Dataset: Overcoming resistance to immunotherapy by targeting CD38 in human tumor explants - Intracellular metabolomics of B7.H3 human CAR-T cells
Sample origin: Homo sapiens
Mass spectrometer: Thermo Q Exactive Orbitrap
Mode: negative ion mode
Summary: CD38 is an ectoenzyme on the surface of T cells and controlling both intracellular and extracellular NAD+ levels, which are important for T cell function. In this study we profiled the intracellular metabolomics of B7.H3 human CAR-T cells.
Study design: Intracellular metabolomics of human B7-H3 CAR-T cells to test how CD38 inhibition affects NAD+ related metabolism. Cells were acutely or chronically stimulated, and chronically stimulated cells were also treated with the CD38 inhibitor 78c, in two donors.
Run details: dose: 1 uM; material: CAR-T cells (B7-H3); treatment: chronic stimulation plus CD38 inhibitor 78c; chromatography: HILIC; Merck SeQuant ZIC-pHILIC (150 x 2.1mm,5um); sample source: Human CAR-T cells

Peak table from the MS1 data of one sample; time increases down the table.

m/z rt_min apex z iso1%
241.046 7.23 2.4e5 - -
112.988 7.23 1.9e5 - -
250.064 7.23 1.8e5 - -
151.026 7.25 5.4e5 - -
241.035 7.25 3.5e5 - -
226.996 7.25 3.1e5 - -
300.001 7.25 1.8e5 - -
125.900 7.25 1.7e5 - -
196.025 7.25 1.7e5 - -
250.035 7.25 1.5e5 - -
103.003 7.27 8.6e5 - -
263.040 7.27 8.5e5 1 10
126.905 7.27 6.9e5 - -
183.041 7.27 4.4e5 - -
88.040 7.27 2.5e5 - -
439.089 7.27 2.4e5 - -
102.019 7.27 1.8e5 - -
245.094 7.27 1.6e5 - -
215.837 7.27 1.4e5 - -
171.041 7.29 1.5e5 - -
284.041 7.31 8.5e5 1 12
107.036 7.31 5.3e5 - -
130.998 7.31 4.0e5 - -
425.057 7.31 2.8e5 - -
391.088 7.31 2.7e5 - -
132.056 7.31 2.6e5 - -
222.024 7.31 2.2e5 - -
148.051 7.31 1.4e5 - -
137.035 7.33 6.7e5 - -
391.032 7.33 6.6e5 1 17
113.996 7.33 6.0e5 1 15
203.056 7.33 4.9e5 - -
318.063 7.33 3.6e5 - -
116.035 7.33 3.3e5 - -
145.050 7.33 2.7e5 - -
176.020 7.33 2.1e5 - -
213.051 7.33 2.1e5 - -
100.985 7.35 1.1e6 - -
85.029 7.35 7.0e5 - -
371.974 7.35 6.7e5 - -
100.040 7.35 5.8e5 - -
227.067 7.35 5.6e5 - -
293.996 7.35 5.5e5 - -
123.902 7.35 4.9e5 - -
162.960 7.35 4.3e5 - -
228.931 7.35 2.8e5 - -
371.062 7.35 2.5e5 - -
450.947 7.35 2.5e5 - -
187.097 7.35 2.1e5 - -
390.036 7.35 1.5e5 - -
102.056 7.35 1.5e5 - -
132.868 7.37 2.2e5 - -
104.035 7.37 1.9e5 - -
188.939 7.37 1.7e5 - -
168.030 7.37 1.6e5 - -
361.077 7.39 4.3e5 - -
119.066 7.39 1.6e5 - -
243.014 7.41 1.8e5 - -
298.913 7.41 1.8e5 - -
155.035 7.41 1.5e5 - -
201.004 7.42 5.2e5 - -
379.122 7.42 3.4e5 - -
277.044 7.42 1.9e5 - -
125.899 7.42 1.9e5 - -
303.035 7.44 1.1e6 - -
228.051 7.44 8.7e5 1 12
447.089 7.44 4.6e5 1 20
122.967 7.44 2.5e5 - -
455.075 7.44 2.3e5 - -
159.066 7.44 1.5e5 - -
257.924 7.44 1.5e5 - -
182.045 7.48 3.2e5 - -
181.061 7.48 3.1e5 - -
182.964 7.48 3.1e5 - -
349.077 7.48 2.6e5 - -
265.056 7.50 4.7e5 - -
525.116 7.50 4.0e5 - -
180.077 7.50 2.9e5 - -
258.061 7.50 2.5e5 - -
373.077 7.50 2.1e5 - -
200.056 7.50 2.0e5 - -
157.050 7.50 2.0e5 - -
575.106 7.52 4.1e5 1 35
150.067 7.54 9.0e5 1 10
254.078 7.54 3.2e5 - -
461.073 7.56 7.7e5 1 21
453.088 7.56 5.3e5 1 18
103.999 7.56 4.2e5 - -
469.083 7.56 3.8e5 1 26
442.016 7.56 3.2e5 - -
159.029 7.56 3.1e5 - -
460.077 7.56 2.1e5 - -
137.024 7.56 1.9e5 - -
218.039 7.56 1.6e5 - -
547.110 7.56 1.6e5 - -
286.062 7.56 1.5e5 - -
275.014 7.56 1.4e5 - -
531.115 7.58 1.3e6 1 22
76.970 7.58 1.2e6 - -
182.093 7.58 1.1e6 1 11
141.019 7.58 8.2e5 - -
152.083 7.58 6.3e5 - -
260.054 7.58 5.8e5 - -
185.056 7.58 5.7e5 - -
364.038 7.58 5.3e5 - -
183.029 7.58 3.8e5 - -
530.119 7.58 3.3e5 - -
291.071 7.58 3.3e5 - -
134.072 7.58 2.0e5 - -
252.068 7.58 1.8e5 - -
209.009 7.58 1.7e5 - -
204.075 7.58 1.5e5 - -
451.072 7.58 1.5e5 - -
87.045 7.58 1.4e5 - -
355.051 7.58 1.4e5 - -
287.057 7.60 8.0e5 1 11
169.014 7.60 7.9e5 1 9
189.090 7.60 7.0e5 - -
113.024 7.60 5.9e5 - -
153.019 7.60 5.7e5 - -
185.009 7.60 3.8e5 - -
352.088 7.60 3.2e5 - -
125.900 7.60 1.8e5 - -
253.032 7.60 1.8e5 - -
139.003 7.60 1.7e5 - -
212.075 7.62 7.6e5 - -
301.067 7.62 5.4e5 - -
165.019 7.62 4.6e5 - -
225.040 7.62 2.5e5 - -
487.093 7.62 2.4e5 - -
173.957 7.62 2.2e5 - -
369.074 7.62 2.2e5 - -
276.072 7.62 1.9e5 - -
292.891 7.62 1.8e5 - -
261.049 7.62 1.7e5 - -
433.079 7.62 1.5e5 - -
194.939 7.62 1.5e5 - -
340.052 7.62 1.4e5 - -
476.104 7.64 4.0e5 1 33
484.089 7.64 1.8e5 - -
492.099 7.64 1.7e5 - -
158.046 7.64 1.7e5 - -
304.980 7.68 9.0e5 - -
181.014 7.68 2.9e5 - -
249.042 7.68 2.8e5 - -
139.051 7.68 2.7e5 - -
197.009 7.68 2.6e5 - -
391.069 7.68 2.6e5 - -
297.046 7.68 2.2e5 - -
261.042 7.68 1.9e5 - -
327.051 7.68 1.6e5 - -
203.036 7.68 1.4e5 - -
288.966 7.68 1.4e5 - -
406.062 7.70 1.1e6 1 16
305.032 7.70 9.0e5 - -
170.045 7.70 7.1e5 - -
429.078 7.70 5.1e5 1 34
328.047 7.70 4.8e5 - -
207.996 7.70 4.6e5 - -
302.051 7.70 4.0e5 - -
232.050 7.70 4.0e5 - -
143.072 7.70 3.6e5 - -
285.973 7.70 3.3e5 - -
388.000 7.70 2.8e5 - -
419.063 7.70 2.7e5 - -
345.082 7.70 2.7e5 - -
303.984 7.70 2.4e5 - -
253.001 7.70 2.3e5 - -
364.947 7.70 2.2e5 - -
323.042 7.70 2.0e5 - -
277.037 7.70 1.9e5 - -
382.958 7.70 1.8e5 - -
404.046 7.70 1.8e5 - -
287.969 7.70 1.7e5 - -
388.051 7.70 1.6e5 - -
131.015 7.70 1.6e5 - -
207.029 7.70 1.6e5 - -
215.067 7.71 8.3e5 - -
278.068 7.71 3.8e5 - -
283.056 7.71 2.4e5 - -
107.023 7.71 1.6e5 - -
209.030 7.73 4.7e5 - -
248.077 7.73 4.3e5 - -
206.030 7.73 4.2e5 - -
187.072 7.73 1.9e5 - -
474.086 7.73 1.8e5 1 51
322.058 7.73 1.8e5 - -
304.036 7.73 1.7e5 - -
116.928 7.73 1.5e5 - -
304.047 7.75 6.6e5 - -
303.052 7.75 2.1e5 - -
291.083 7.75 1.8e5 - -
313.004 7.77 1.9e5 - -
450.089 7.77 1.4e5 - -
405.078 7.79 3.8e5 - -
294.009 7.81 5.7e5 - -
439.089 7.81 5.3e5 1 16
364.052 7.81 4.6e5 1 19
286.056 7.81 3.9e5 - -
381.030 7.81 2.6e5 - -
229.046 7.81 1.8e5 - -
125.900 7.81 1.7e5 - -
135.945 7.81 1.6e5 - -
460.091 7.81 1.6e5 - -
438.093 7.81 1.5e5 - -
382.062 7.83 1.1e6 1 13
170.996 7.83 9.7e5 - -
330.046 7.83 7.1e5 - -
235.045 7.83 6.5e5 - -
189.004 7.83 6.4e5 - -
162.040 7.83 6.2e5 - -
231.062 7.83 3.8e5 - -
127.040 7.83 2.4e5 - -
192.039 7.83 2.2e5 - -
276.931 7.83 1.9e5 - -
293.013 7.83 1.7e5 - -
448.073 7.83 1.6e5 - -
360.970 7.83 1.5e5 - -
138.987 7.83 1.5e5 - -
387.056 7.85 3.9e5 - -
127.999 7.85 3.9e5 - -
390.981 7.85 3.1e5 - -
336.898 7.85 2.7e5 - -
414.981 7.85 2.3e5 - -
370.990 7.85 1.9e5 - -
441.977 7.85 1.5e5 - -
381.078 7.87 9.8e5 1 16
364.000 7.87 7.9e5 1 15
468.103 7.87 7.8e5 - -
194.905 7.87 5.4e5 - -
229.035 7.87 5.0e5 - -
573.074 7.87 4.0e5 1 22
425.057 7.87 3.6e5 - -
390.048 7.87 2.3e5 - -
272.882 7.87 2.1e5 - -
223.045 7.87 1.4e5 - -
571.075 7.89 4.8e5 - -
365.072 7.89 2.1e5 - -
572.078 7.91 3.1e5 - -
290.051 7.91 2.5e5 - -
405.067 7.91 2.0e5 - -
317.051 7.93 9.2e5 1 14
322.077 7.93 6.8e5 1 14
616.087 7.93 3.3e5 - -
305.000 7.93 2.6e5 - -
427.035 7.93 2.0e5 - -
431.046 7.93 1.7e5 - -
257.030 7.95 8.6e5 - -
377.072 7.95 4.9e5 - -
87.020 7.95 2.5e5 - -
191.989 7.95 2.2e5 - -
326.982 7.95 1.7e5 - -
411.068 7.97 3.4e5 - -
80.012 7.99 3.3e5 - -
405.031 7.99 2.6e5 - -
213.051 7.99 2.2e5 - -
283.029 7.99 1.7e5 - -
294.054 7.99 1.6e5 - -
409.024 8.00 1.1e6 - -
218.030 8.00 6.3e5 - -
200.104 8.00 4.6e5 - -
258.920 8.00 4.6e5 - -
242.960 8.00 2.1e5 - -
419.034 8.00 1.7e5 - -
151.996 8.02 1.1e6 - -
255.062 8.02 1.1e6 1 11
363.020 8.02 1.1e6 1 16
371.986 8.02 5.8e5 1 14
144.030 8.02 4.6e5 - -
361.005 8.02 4.5e5 1 17
234.061 8.02 3.9e5 - -
262.056 8.02 3.6e5 - -
121.040 8.02 2.4e5 - -
253.092 8.02 1.6e5 - -
453.935 8.02 1.4e5 - -
94.977 8.02 1.4e5 - -
293.051 8.04 1.2e6 - -
123.056 8.04 7.6e5 - -
417.010 8.04 2.5e5 - -
153.067 8.06 1.1e6 - -
170.987 8.06 3.2e5 - -
171.001 8.06 3.1e5 - -
273.061 8.06 2.5e5 - -
126.997 8.06 1.7e5 - -
486.005 8.06 1.6e5 - -
167.970 8.06 1.5e5 - -
154.947 8.08 7.5e5 - -
232.924 8.08 6.3e5 - -
183.077 8.08 5.7e5 - -
487.002 8.08 5.0e5 - -
164.056 8.08 3.9e5 - -
126.999 8.08 3.8e5 - -
171.041 8.08 3.7e5 - -
415.051 8.08 1.8e5 - -
275.998 8.08 1.6e5 - -
211.072 8.08 1.4e5 - -
319.067 8.10 4.3e5 1 16
410.027 8.10 2.2e5 - -
243.050 8.12 8.1e5 1 15
389.073 8.12 4.5e5 1 20
160.025 8.12 3.8e5 - -
408.028 8.12 3.8e5 - -
250.986 8.12 2.1e5 - -
197.957 8.12 1.7e5 - -
201.040 8.14 8.9e5 1 12
319.078 8.14 5.6e5 - -
243.061 8.14 3.3e5 - -
273.024 8.14 2.3e5 - -
172.001 8.14 2.3e5 - -
204.014 8.14 2.3e5 - -
369.007 8.14 1.8e5 - -
416.014 8.14 1.4e5 - -
95.980 8.16 9.7e5 - -
351.073 8.16 7.1e5 1 12
320.062 8.16 5.4e5 - -
386.034 8.16 3.0e5 - -
335.077 8.16 2.8e5 - -
407.083 8.16 2.0e5 - -
100.988 8.16 1.9e5 - -
354.960 8.16 1.8e5 - -
458.041 8.16 1.6e5 - -
343.011 8.16 1.5e5 - -
362.053 8.18 1.2e6 1 13
336.073 8.18 1.0e6 - -
313.019 8.18 6.5e5 1 22
116.983 8.18 6.4e5 - -
96.977 8.18 6.4e5 - -
361.057 8.18 4.3e5 - -
204.998 8.18 2.7e5 - -
375.056 8.18 2.6e5 - -
230.066 8.18 2.3e5 - -
350.078 8.18 1.7e5 - -
290.087 8.18 1.6e5 - -
439.966 8.18 1.5e5 - -
440.963 8.20 5.7e5 - -
380.064 8.20 4.0e5 - -
343.979 8.20 3.8e5 - -
422.952 8.20 3.6e5 - -
330.051 8.20 3.3e5 - -
361.989 8.20 3.2e5 - -
518.940 8.20 2.4e5 - -
349.057 8.20 1.4e5 - -
170.052 8.22 5.7e5 - -
376.049 8.22 5.2e5 1 28
477.068 8.22 5.1e5 - -
433.078 8.22 2.4e5 - -
380.049 8.22 1.7e5 - -
174.954 8.22 1.6e5 - -
465.068 8.22 1.5e5 - -
164.038 8.22 1.4e5 - -
355.051 8.24 1.2e6 1 11
381.047 8.24 6.1e5 1 12
336.989 8.24 3.2e5 - -
353.035 8.24 2.5e5 - -
319.047 8.24 2.1e5 - -
379.068 8.24 1.8e5 - -
389.053 8.24 1.8e5 - -
163.014 8.24 1.5e5 - -
414.967 8.24 1.5e5 - -
94.984 8.24 1.4e5 - -
399.067 8.24 1.4e5 - -
344.030 8.26 6.7e5 - -
359.023 8.26 6.4e5 - -
321.027 8.26 2.5e5 - -
309.045 8.26 1.7e5 - -
164.980 8.26 1.6e5 - -
93.034 8.26 1.5e5 - -
373.069 8.28 1.2e6 1 13
128.983 8.28 8.5e5 - -
154.998 8.28 7.2e5 - -
163.016 8.28 4.2e5 - -
372.072 8.28 3.7e5 - -
333.027 8.28 2.4e5 - -
413.019 8.28 2.3e5 - -
80.965 8.28 2.1e5 - -
116.959 8.28 1.7e5 - -
441.963 8.28 1.5e5 - -
365.083 8.29 9.9e5 1 16
305.032 8.29 8.0e5 - -
335.059 8.29 4.6e5 - -
294.082 8.29 4.1e5 - -
431.030 8.29 3.5e5 - -
346.030 8.29 3.1e5 - -
249.024 8.29 2.6e5 - -
304.035 8.29 1.7e5 - -
353.089 8.31 4.1e5 - -
185.056 8.31 4.1e5 - -
378.997 8.31 1.7e5 - -
332.042 8.33 5.0e5 - -
84.009 8.33 4.8e5 - -
124.987 8.33 2.8e5 - -
187.041 8.33 2.0e5 - -
272.021 8.33 1.8e5 - -
293.068 8.35 9.4e5 - -
290.056 8.35 5.0e5 - -
231.031 8.35 3.7e5 - -
185.006 8.35 3.5e5 - -
347.041 8.35 1.9e5 - -
369.013 8.37 1.1e6 - -
181.071 8.37 1.0e6 - -
